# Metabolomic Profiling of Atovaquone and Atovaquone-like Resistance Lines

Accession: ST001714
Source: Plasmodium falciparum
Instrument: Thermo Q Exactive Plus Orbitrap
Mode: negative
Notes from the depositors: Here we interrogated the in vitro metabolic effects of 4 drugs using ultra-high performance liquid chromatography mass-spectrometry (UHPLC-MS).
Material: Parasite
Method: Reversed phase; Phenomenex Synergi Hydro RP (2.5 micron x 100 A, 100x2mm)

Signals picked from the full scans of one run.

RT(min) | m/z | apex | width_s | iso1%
14.23 | 331.216 | 1.6e5 | 9 | -
14.23 | 136.040 | 5.8e4 | 11 | -
14.23 | 125.024 | 5.1e4 | 10 | -
14.24 | 225.038 | 1.3e5 | 7 | -
14.25 | 329.281 | 1.3e5 | 29 | -
14.26 | 245.030 | 5.7e4 | 10 | -
14.26 | 333.213 | 5.3e4 | 10 | -
14.27 | 199.061 | 2.5e5 | 8 | -
14.27 | 356.264 | 1.0e5 | 10 | -
14.27 | 236.129 | 5.1e4 | 47 | -
14.28 | 197.082 | 1.7e5 | 10 | -
14.28 | 262.121 | 1.1e5 | 18 | -
14.28 | 305.237 | 1.0e5 | 24 | -
14.28 | 112.937 | 9.6e4 | 7 | -
14.28 | 348.167 | 9.2e4 | 7 | -
14.28 | 243.010 | 7.8e4 | 18 | -
14.28 | 119.035 | 5.1e4 | 35 | -
14.28 | 342.229 | 4.7e4 | 38 | -
14.28 | 215.093 | 1.2e5 | 40 | -
14.28 | 325.184 | 7.4e4 | 166 | -
14.28 | 341.245 | 7.0e4 | 26 | -
14.28 | 298.202 | 6.5e4 | 20 | -
14.28 | 198.150 | 6.5e4 | 27 | -
14.28 | 260.170 | 5.4e4 | 12 | -
14.29 | 364.162 | 2.2e5 | 7 | 16
14.30 | 157.050 | 3.0e5 | 11 | -
14.30 | 233.103 | 2.4e5 | 33 | -
14.31 | 240.085 | 6.5e4 | 11 | -
14.31 | 229.200 | 6.1e4 | 11 | -
14.32 | 268.132 | 5.8e4 | 34 | -
14.32 | 311.270 | 5.6e4 | 41 | -
14.33 | 377.136 | 1.5e5 | 7 | 28
14.34 | 179.082 | 5.3e4 | 21 | -
14.34 | 167.108 | 4.8e4 | 8 | -
14.35 | 305.045 | 4.9e4 | 5 | -
14.36 | 200.093 | 1.8e5 | 15 | -
14.36 | 161.045 | 9.2e4 | 9 | -
14.36 | 283.104 | 6.9e4 | 96 | -
14.36 | 354.117 | 6.5e4 | 9 | -
14.36 | 209.067 | 6.1e4 | 51 | -
14.37 | 184.098 | 1.6e5 | 121 | -
14.37 | 188.982 | 1.0e5 | 7 | -
14.37 | 629.222 | 7.1e4 | 5 | -
14.37 | 171.122 | 5.9e4 | 36 | -
14.38 | 300.218 | 1.1e5 | 39 | -
14.38 | 196.061 | 4.8e4 | 9 | -
14.40 | 276.137 | 1.1e5 | 14 | -
14.40 | 240.161 | 1.0e5 | 22 | -
14.40 | 229.108 | 1.0e5 | 17 | -
14.40 | 192.139 | 5.4e4 | 33 | -
14.40 | 256.228 | 5.1e4 | 7 | -
14.40 | 387.026 | 5.0e4 | 39 | -
14.40 | 206.119 | 4.9e4 | 38 | -
14.41 | 205.072 | 2.8e5 | 9 | -
14.41 | 168.103 | 2.6e5 | 12 | -
14.41 | 314.234 | 1.5e5 | 30 | -
14.41 | 222.113 | 9.3e4 | 21 | -
14.41 | 174.077 | 7.5e4 | 10 | -
14.41 | 194.046 | 7.5e4 | 15 | -
14.41 | 369.276 | 6.4e4 | 12 | -
14.41 | 179.035 | 5.3e4 | 16 | -
14.42 | 300.182 | 2.1e5 | 14 | 18
14.42 | 282.207 | 1.6e5 | 16 | 21
14.42 | 254.140 | 6.7e4 | 26 | -
14.44 | 198.077 | 2.9e5 | 8 | -
14.44 | 230.103 | 4.9e4 | 32 | -
14.46 | 377.294 | 1.3e5 | 20 | -
14.46 | 211.059 | 1.1e5 | 9 | -
14.46 | 261.095 | 5.4e4 | 8 | -
14.46 | 238.078 | 4.7e4 | 9 | -
14.47 | 284.150 | 9.1e4 | 11 | -
14.47 | 303.164 | 5.8e4 | 11 | -
14.47 | 297.218 | 5.6e4 | 16 | -
14.48 | 304.177 | 2.1e5 | 27 | -
14.48 | 226.108 | 1.4e5 | 12 | -
14.48 | 195.064 | 1.0e5 | 6 | -
14.48 | 357.240 | 8.8e4 | 12 | -
14.48 | 301.213 | 8.7e4 | 17 | -
14.48 | 282.129 | 8.0e4 | 13 | -
14.49 | 136.077 | 2.9e5 | 12 | -
14.49 | 244.155 | 2.3e5 | 15 | -
14.49 | 401.339 | 2.0e5 | 35 | 25
14.50 | 280.132 | 2.7e5 | 15 | -
14.50 | 243.171 | 1.8e5 | 16 | -
14.50 | 244.111 | 1.1e5 | 9 | -
14.50 | 173.101 | 9.6e4 | 20 | -
14.51 | 278.116 | 2.0e5 | 11 | 14
14.51 | 274.130 | 8.6e4 | 14 | -
14.52 | 390.250 | 9.3e4 | 12 | 35
14.53 | 316.249 | 2.3e5 | 18 | -
14.53 | 288.145 | 1.2e5 | 16 | -
14.53 | 344.208 | 1.0e5 | 15 | -
14.54 | 217.072 | 2.3e5 | 8 | -
14.55 | 212.129 | 1.5e5 | 78 | -
14.56 | 151.088 | 6.0e4 | 10 | -
14.56 | 255.171 | 5.2e4 | 156 | -
14.58 | 194.118 | 8.8e4 | 9 | -
14.58 | 252.088 | 4.6e4 | 5 | -
14.59 | 418.972 | 2.6e5 | 8 | -
14.59 | 270.135 | 1.2e5 | 14 | -
14.59 | 321.210 | 1.1e5 | 146 | -
14.59 | 172.070 | 5.9e4 | 12 | -
14.60 | 187.061 | 1.8e5 | 16 | -
14.60 | 210.077 | 1.7e5 | 9 | -
14.60 | 203.033 | 1.4e5 | 6 | -
14.60 | 199.170 | 1.2e5 | 182 | -
14.60 | 229.156 | 6.9e4 | 12 | -
14.60 | 343.297 | 5.9e4 | 22 | -
14.60 | 368.153 | 5.6e4 | 41 | -
14.61 | 199.097 | 1.8e5 | 12 | -
14.61 | 180.067 | 8.1e4 | 7 | -
14.61 | 202.145 | 5.5e4 | 28 | -
14.61 | 246.098 | 5.4e4 | 13 | -
14.61 | 214.072 | 5.3e4 | 11 | -
14.63 | 234.090 | 2.8e5 | 39 | 12
14.63 | 183.066 | 7.3e4 | 15 | -
14.63 | 303.121 | 4.8e4 | 6 | -
14.64 | 240.051 | 2.3e5 | 5 | -
14.64 | 203.092 | 2.1e5 | 12 | -
14.64 | 159.081 | 1.9e5 | 2 | -
14.64 | 180.103 | 1.5e5 | 42 | -
14.64 | 322.215 | 1.2e5 | 9 | -
14.64 | 196.134 | 9.8e4 | 29 | -
14.64 | 201.124 | 8.1e4 | 35 | -
14.64 | 257.187 | 6.5e4 | 10 | -
14.64 | 288.246 | 4.9e4 | 10 | -
14.64 | 396.273 | 4.8e4 | 10 | -
14.65 | 164.035 | 2.8e5 | 7 | -
14.65 | 138.020 | 1.4e5 | 9 | -
14.65 | 515.406 | 7.9e4 | 13 | -
14.65 | 160.040 | 6.0e4 | 6 | -
14.66 | 332.208 | 1.4e5 | 33 | -
14.66 | 159.143 | 5.3e4 | 6 | -
14.67 | 196.025 | 2.2e5 | 6 | -
14.67 | 318.229 | 2.2e5 | 13 | -
14.67 | 247.116 | 1.8e5 | 14 | -
14.67 | 305.045 | 1.6e5 | 6 | -
14.67 | 285.132 | 1.0e5 | 10 | -
14.68 | 202.113 | 2.2e5 | 12 | -
14.68 | 213.111 | 9.7e4 | 9 | -
14.68 | 257.080 | 8.8e4 | 10 | -
14.68 | 249.134 | 8.0e4 | 15 | -
14.68 | 159.075 | 7.1e4 | 9 | -
14.68 | 361.235 | 6.6e4 | 8 | -
14.68 | 389.255 | 6.4e4 | 6 | -
14.68 | 213.186 | 6.0e4 | 152 | -
14.68 | 334.224 | 5.8e4 | 17 | -
14.68 | 362.255 | 5.8e4 | 14 | -
14.68 | 430.245 | 5.7e4 | 5 | -
14.68 | 362.219 | 4.8e4 | 15 | -
14.68 | 159.388 | 4.8e4 | 8 | -
14.69 | 269.137 | 1.7e5 | 12 | -
14.69 | 468.330 | 1.0e5 | 8 | -
14.69 | 158.817 | 8.9e4 | 9 | -
14.69 | 392.265 | 8.2e4 | 12 | -
14.69 | 335.207 | 7.0e4 | 12 | -
14.69 | 346.224 | 5.8e4 | 16 | -
14.69 | 405.269 | 5.4e4 | 14 | -
14.69 | 159.072 | 5.0e4 | 6 | -
14.69 | 400.271 | 4.9e4 | 18 | -
14.69 | 160.040 | 4.7e4 | 2 | -
14.70 | 255.091 | 2.5e5 | 11 | -
14.70 | 183.102 | 2.2e5 | 10 | -
14.70 | 535.242 | 1.6e5 | 7 | -
14.70 | 271.116 | 1.4e5 | 9 | -
14.70 | 343.099 | 1.3e5 | 7 | -
14.70 | 423.198 | 1.2e5 | 6 | -
14.70 | 244.080 | 9.6e4 | 7 | -
14.70 | 258.139 | 9.5e4 | 10 | -
14.70 | 417.181 | 9.3e4 | 5 | -
14.70 | 399.095 | 7.0e4 | 12 | -
14.70 | 403.253 | 6.1e4 | 12 | -
14.70 | 185.099 | 5.9e4 | 8 | -
14.70 | 263.150 | 5.6e4 | 19 | -
14.70 | 421.182 | 5.2e4 | 5 | -
14.70 | 311.148 | 4.9e4 | 7 | -
14.70 | 275.044 | 4.8e4 | 8 | -
14.71 | 221.120 | 1.6e5 | 10 | -
14.71 | 204.109 | 1.5e5 | 9 | -
14.71 | 523.286 | 1.1e5 | 5 | -
14.71 | 217.125 | 7.0e4 | 12 | -
14.71 | 517.269 | 6.9e4 | 5 | -
14.71 | 257.120 | 6.3e4 | 8 | -
14.71 | 322.187 | 6.2e4 | 18 | -
14.71 | 537.238 | 6.2e4 | 6 | -
14.71 | 363.221 | 5.9e4 | 59 | -
14.71 | 347.208 | 5.9e4 | 13 | -
14.71 | 167.119 | 5.3e4 | 16 | -
14.71 | 223.116 | 4.9e4 | 13 | -
14.71 | 279.052 | 4.7e4 | 7 | -
14.72 | 317.092 | 2.6e5 | 10 | 15
14.72 | 326.202 | 2.5e5 | 7 | -
14.72 | 197.076 | 1.1e5 | 12 | -
14.72 | 501.427 | 9.1e4 | 11 | -
14.72 | 113.097 | 8.4e4 | 7 | -
14.72 | 249.112 | 7.8e4 | 7 | -
14.72 | 311.099 | 5.1e4 | 13 | -
14.73 | 402.250 | 2.6e5 | 13 | -
14.73 | 404.265 | 2.2e5 | 16 | -
14.73 | 333.192 | 1.4e5 | 13 | -
14.73 | 279.148 | 1.4e5 | 15 | -
14.73 | 139.076 | 1.3e5 | 15 | -
14.73 | 246.120 | 9.2e4 | 13 | -
14.73 | 328.062 | 8.5e4 | 9 | -
14.73 | 328.177 | 7.4e4 | 16 | -
14.73 | 406.281 | 6.8e4 | 13 | -
14.73 | 123.120 | 6.8e4 | 8 | -
14.73 | 315.076 | 5.7e4 | 8 | -
14.73 | 435.153 | 5.0e4 | 10 | -
14.74 | 264.131 | 1.5e5 | 13 | -
14.74 | 284.114 | 9.8e4 | 7 | -
14.74 | 279.061 | 7.1e4 | 7 | -
14.74 | 219.104 | 6.0e4 | 8 | -
14.74 | 253.075 | 5.9e4 | 13 | -
14.74 | 335.065 | 4.9e4 | 12 | -
14.74 | 169.062 | 1.9e5 | 8 | -
14.74 | 321.093 | 6.4e4 | 9 | -
14.75 | 159.083 | 2.3e5 | 6 | -
14.75 | 316.213 | 1.8e5 | 19 | 18
14.75 | 159.124 | 1.6e5 | 7 | -
14.75 | 159.138 | 1.1e5 | 4 | -
14.75 | 225.161 | 5.9e4 | 38 | -
14.75 | 253.192 | 5.2e4 | 10 | -
14.76 | 337.163 | 2.4e5 | 7 | 17
14.76 | 385.243 | 8.7e4 | 7 | -
14.76 | 225.074 | 8.5e4 | 11 | -
14.76 | 339.200 | 5.7e4 | 108 | -
14.76 | 356.208 | 5.5e4 | 25 | -
14.77 | 386.255 | 3.1e5 | 9 | 27
14.77 | 315.181 | 2.9e5 | 7 | 20
14.77 | 159.123 | 2.0e5 | 6 | -
14.77 | 214.145 | 2.0e5 | 23 | -
14.77 | 416.266 | 6.6e4 | 20 | -
14.77 | 190.051 | 5.3e4 | 6 | -
14.78 | 237.074 | 2.4e5 | 6 | -
14.78 | 445.365 | 9.1e4 | 12 | -
14.78 | 267.138 | 5.7e4 | 11 | -
14.78 | 262.103 | 5.1e4 | 6 | -
14.79 | 258.135 | 2.5e5 | 25 | -
14.79 | 253.145 | 1.9e5 | 7 | 16
14.79 | 258.098 | 1.0e5 | 7 | -
14.79 | 354.192 | 8.1e4 | 6 | -
14.79 | 400.234 | 6.7e4 | 10 | -
14.79 | 261.096 | 5.7e4 | 5 | -
14.79 | 273.182 | 5.0e4 | 35 | -
14.80 | 219.087 | 1.0e5 | 62 | -
14.80 | 359.255 | 7.9e4 | 16 | -
14.80 | 399.250 | 4.6e4 | 6 | -
14.81 | 256.119 | 9.3e4 | 23 | -
14.82 | 186.077 | 1.5e5 | 26 | -
14.82 | 260.106 | 1.5e5 | 8 | 30
14.82 | 199.097 | 9.9e4 | 4 | -
14.83 | 242.213 | 2.4e5 | 12 | 15
14.83 | 321.232 | 9.3e4 | 8 | -
14.83 | 459.344 | 7.7e4 | 17 | -
14.84 | 125.024 | 5.2e4 | 10 | -
14.85 | 375.258 | 1.2e5 | 12 | -
14.85 | 301.166 | 6.0e4 | 8 | -
14.86 | 189.094 | 9.4e4 | 10 | -
14.86 | 238.072 | 8.7e4 | 8 | -
14.86 | 126.056 | 5.8e4 | 12 | -
14.86 | 370.224 | 5.5e4 | 16 | -
14.87 | 313.183 | 8.5e4 | 6 | -
14.87 | 303.076 | 5.8e4 | 11 | -
14.88 | 291.181 | 2.5e5 | 8 | 18
14.88 | 213.074 | 1.1e5 | 8 | -
14.88 | 313.163 | 9.1e4 | 6 | -
14.88 | 191.090 | 9.0e4 | 7 | -
14.88 | 203.046 | 7.1e4 | 9 | -
14.88 | 181.064 | 5.0e4 | 11 | -
14.88 | 445.328 | 4.7e4 | 11 | -
14.89 | 327.179 | 2.4e5 | 20 | -
14.89 | 231.087 | 1.4e5 | 7 | -
14.89 | 319.176 | 5.5e4 | 36 | -
14.89 | 345.211 | 5.0e4 | 10 | -
14.90 | 153.092 | 8.7e4 | 10 | -
14.90 | 389.266 | 7.9e4 | 11 | -
14.90 | 304.213 | 6.8e4 | 12 | -
14.91 | 197.082 | 2.5e5 | 11 | -
14.91 | 355.162 | 9.1e4 | 11 | -
14.92 | 230.140 | 2.5e5 | 12 | -
14.92 | 167.071 | 1.6e5 | 21 | -
14.92 | 251.111 | 1.2e5 | 14 | -
14.92 | 152.072 | 1.0e5 | 24 | -
14.92 | 166.087 | 1.0e5 | 12 | -
14.92 | 184.134 | 9.5e4 | 16 | -
14.92 | 250.115 | 6.3e4 | 11 | -
14.92 | 145.074 | 5.4e4 | 5 | -
14.93 | 344.208 | 2.2e5 | 11 | -
14.93 | 376.271 | 1.6e5 | 9 | 25
14.93 | 388.234 | 1.1e5 | 18 | -
14.93 | 145.069 | 7.3e4 | 9 | -
14.95 | 390.286 | 2.2e5 | 10 | 23
14.95 | 257.151 | 1.0e5 | 9 | -
14.95 | 326.158 | 7.7e4 | 6 | -
14.95 | 312.143 | 7.1e4 | 6 | -
14.96 | 278.116 | 1.9e5 | 12 | -
14.96 | 254.067 | 1.1e5 | 6 | -
14.96 | 272.223 | 1.1e5 | 10 | -
14.96 | 215.093 | 9.2e4 | 38 | -
14.96 | 212.054 | 6.5e4 | 8 | -
14.96 | 280.113 | 6.2e4 | 8 | -
14.97 | 308.073 | 5.7e4 | 7 | -
14.98 | 266.153 | 2.7e5 | 9 | 15
14.98 | 171.103 | 1.6e5 | 41 | -
14.98 | 188.093 | 1.6e5 | 10 | -
14.98 | 243.124 | 8.0e4 | 18 | -
15.00 | 345.240 | 6.4e4 | 11 | -
15.01 | 328.249 | 1.5e5 | 12 | 18
15.01 | 142.124 | 1.3e5 | 14 | -
15.01 | 181.123 | 6.6e4 | 9 | -
15.02 | 128.108 | 8.9e4 | 8 | -
15.03 | 248.973 | 6.6e4 | 7 | -
15.03 | 199.145 | 5.7e4 | 24 | -
15.05 | 227.129 | 1.9e5 | 20 | -
15.05 | 125.061 | 1.7e5 | 13 | -
15.05 | 261.134 | 1.5e5 | 8 | -
15.05 | 194.095 | 7.3e4 | 31 | -
15.06 | 189.077 | 1.9e5 | 9 | -
15.07 | 240.124 | 2.4e5 | 32 | 14
15.07 | 217.072 | 8.0e4 | 14 | -
15.09 | 142.087 | 1.4e5 | 11 | -
15.09 | 252.085 | 9.3e4 | 8 | -
15.09 | 399.250 | 8.3e4 | 10 | -
15.09 | 179.035 | 8.2e4 | 8 | -
15.09 | 126.092 | 7.6e4 | 11 | -
15.10 | 180.034 | 2.0e5 | 7 | -
15.11 | 259.166 | 2.8e5 | 18 | 13
15.11 | 202.108 | 1.5e5 | 29 | -
15.11 | 256.228 | 8.8e4 | 14 | -
15.11 | 223.145 | 6.6e4 | 14 | -
15.11 | 330.192 | 6.5e4 | 74 | -
15.12 | 241.156 | 5.6e4 | 40 | -
15.12 | 374.219 | 4.9e4 | 38 | -
15.14 | 284.223 | 1.1e5 | 17 | -
15.14 | 241.069 | 4.9e4 | 11 | -
15.15 | 137.061 | 2.6e5 | 10 | -
15.15 | 250.121 | 2.1e5 | 13 | -
15.15 | 165.041 | 1.4e5 | 12 | -
15.15 | 197.082 | 1.3e5 | 7 | -
15.15 | 225.062 | 1.1e5 | 12 | -
15.15 | 169.050 | 9.9e4 | 8 | -
15.15 | 228.088 | 7.5e4 | 26 | -
15.15 | 372.239 | 6.7e4 | 24 | -
15.15 | 252.119 | 6.3e4 | 14 | -
15.15 | 198.150 | 5.1e4 | 28 | -
15.16 | 404.328 | 7.2e4 | 13 | -
15.16 | 346.143 | 5.1e4 | 11 | -
15.17 | 245.139 | 9.0e4 | 12 | -
15.17 | 196.025 | 8.3e4 | 7 | -
15.18 | 137.024 | 2.3e5 | 7 | -
15.18 | 239.202 | 7.6e4 | 45 | -
15.18 | 184.061 | 7.5e4 | 8 | -
15.18 | 281.223 | 5.7e4 | 19 | -
15.18 | 199.109 | 5.3e4 | 15 | -
15.18 | 202.072 | 5.3e4 | 10 | -
15.19 | 244.192 | 8.1e4 | 12 | -
15.20 | 182.119 | 2.3e5 | 11 | -
15.20 | 337.035 | 1.1e5 | 10 | -
15.20 | 251.132 | 5.8e4 | 28 | -
15.20 | 289.177 | 4.9e4 | 14 | -
15.21 | 262.121 | 2.3e5 | 11 | 15
15.21 | 232.119 | 1.5e5 | 29 | -
15.21 | 230.103 | 8.8e4 | 25 | -
15.21 | 196.098 | 7.6e4 | 37 | -
15.21 | 290.161 | 5.1e4 | 28 | -
15.22 | 206.119 | 6.7e4 | 18 | -
15.22 | 189.113 | 6.4e4 | 11 | -
15.22 | 353.030 | 5.3e4 | 9 | -
15.23 | 272.150 | 1.3e5 | 26 | -
15.23 | 285.255 | 1.1e5 | 20 | -
15.23 | 343.260 | 7.7e4 | 43 | -
15.23 | 252.124 | 5.6e4 | 24 | -
15.23 | 160.069 | 4.7e4 | 16 | -
15.26 | 115.076 | 2.0e5 | 10 | -
15.26 | 227.148 | 8.9e4 | 20 | -
15.26 | 421.140 | 5.1e4 | 10 | -
15.27 | 282.148 | 2.1e5 | 11 | 13
15.27 | 138.092 | 1.6e5 | 12 | -
15.27 | 391.273 | 1.4e5 | 11 | 25
15.27 | 415.318 | 1.2e5 | 11 | 27
15.27 | 355.297 | 6.6e4 | 13 | -
15.28 | 406.281 | 6.4e4 | 14 | -
15.28 | 186.085 | 6.1e4 | 12 | -
15.28 | 333.232 | 6.0e4 | 14 | -
15.29 | 287.198 | 1.3e5 | 19 | -
15.30 | 284.145 | 6.3e4 | 11 | -
15.31 | 357.276 | 2.3e5 | 14 | 20
15.31 | 260.150 | 1.9e5 | 28 | -
15.31 | 175.061 | 1.8e5 | 7 | -
15.31 | 326.158 | 9.2e4 | 7 | -
15.31 | 273.182 | 6.6e4 | 21 | -
15.32 | 160.098 | 1.6e5 | 9 | -
15.32 | 213.077 | 1.2e5 | 9 | -
15.32 | 197.082 | 8.5e4 | 7 | -
15.32 | 297.255 | 7.5e4 | 13 | -
15.32 | 473.323 | 5.5e4 | 8 | -
15.32 | 350.180 | 5.3e4 | 7 | -
15.32 | 361.271 | 5.2e4 | 13 | -
15.32 | 239.093 | 5.1e4 | 13 | -
